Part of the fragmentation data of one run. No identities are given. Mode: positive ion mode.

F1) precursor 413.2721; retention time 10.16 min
(217.122,55) (229.208,65) (269.052,49) (301.137,70) (348.193,54) (350.242,51) (410.471,113) (411.302,60) (411.482,89) (413.268,1000)

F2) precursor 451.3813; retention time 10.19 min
(156.831,78) (183.071,74) (222.991,88) (259.032,117) (269.829,76) (280.190,74) (311.234,84) (413.263,389) (414.269,186) (451.376,1000)

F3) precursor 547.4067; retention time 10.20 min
(193.014,1000) (194.017,142) (211.024,145) (212.022,97) (230.940,97) (305.137,903) (306.144,489) (323.094,97) (323.149,373) (545.369,140)

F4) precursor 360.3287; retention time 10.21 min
(123.115,54) (158.966,124) (159.970,57) (201.031,81) (204.079,63) (226.950,146) (231.055,53) (336.733,62) (345.863,52) (360.324,1000)

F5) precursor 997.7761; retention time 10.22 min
(406.677,98) (438.709,105) (451.375,1000) (452.379,235) (453.376,129) (456.346,105) (513.354,96) (569.380,569) (570.382,118) (571.380,128)

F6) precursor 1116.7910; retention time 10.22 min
(134.024,34) (457.259,54) (458.259,52) (459.266,38) (494.548,40) (569.381,1000) (570.383,245) (571.387,121) (575.452,38) (1116.778,47)

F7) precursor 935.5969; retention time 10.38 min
(226.952,333) (362.937,114) (493.257,157) (580.300,166) (607.261,109) (634.933,126) (662.546,108) (932.629,103) (933.553,169) (935.586,1000)

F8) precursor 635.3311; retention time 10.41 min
(226.952,47) (362.926,42) (430.913,52) (460.230,26) (561.284,105) (562.288,63) (563.302,58) (569.380,62) (570.386,24) (635.323,1000)

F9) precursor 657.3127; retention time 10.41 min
(252.879,795) (320.870,624) (335.248,1000) (461.359,860) (490.382,602) (540.240,828) (541.219,957) (585.416,753) (641.491,742) (642.509,731)

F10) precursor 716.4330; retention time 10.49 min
(158.975,106) (226.953,120) (233.096,108) (340.293,98) (407.303,90) (430.927,137) (517.344,90) (648.490,120) (705.982,129) (716.430,1000)

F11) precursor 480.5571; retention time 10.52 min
(162.944,381) (181.150,390) (229.117,364) (359.345,390) (437.367,348) (439.326,432) (441.300,1000) (442.306,322) (445.808,441) (478.111,339)

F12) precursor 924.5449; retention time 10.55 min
(158.967,176) (226.952,153) (538.225,255) (539.240,1000) (540.245,357) (542.227,153) (555.238,183) (570.262,140) (922.013,554) (924.534,341)

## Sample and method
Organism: Cyanobacteria
Acquired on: maXis
Preparation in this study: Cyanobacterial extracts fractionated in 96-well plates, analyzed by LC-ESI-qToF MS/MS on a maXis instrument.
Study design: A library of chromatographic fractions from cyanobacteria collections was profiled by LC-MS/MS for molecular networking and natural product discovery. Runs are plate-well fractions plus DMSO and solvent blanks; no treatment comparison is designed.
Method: LC-ESI-qToF MS/MS, maXis
Project: Cyanobacteria
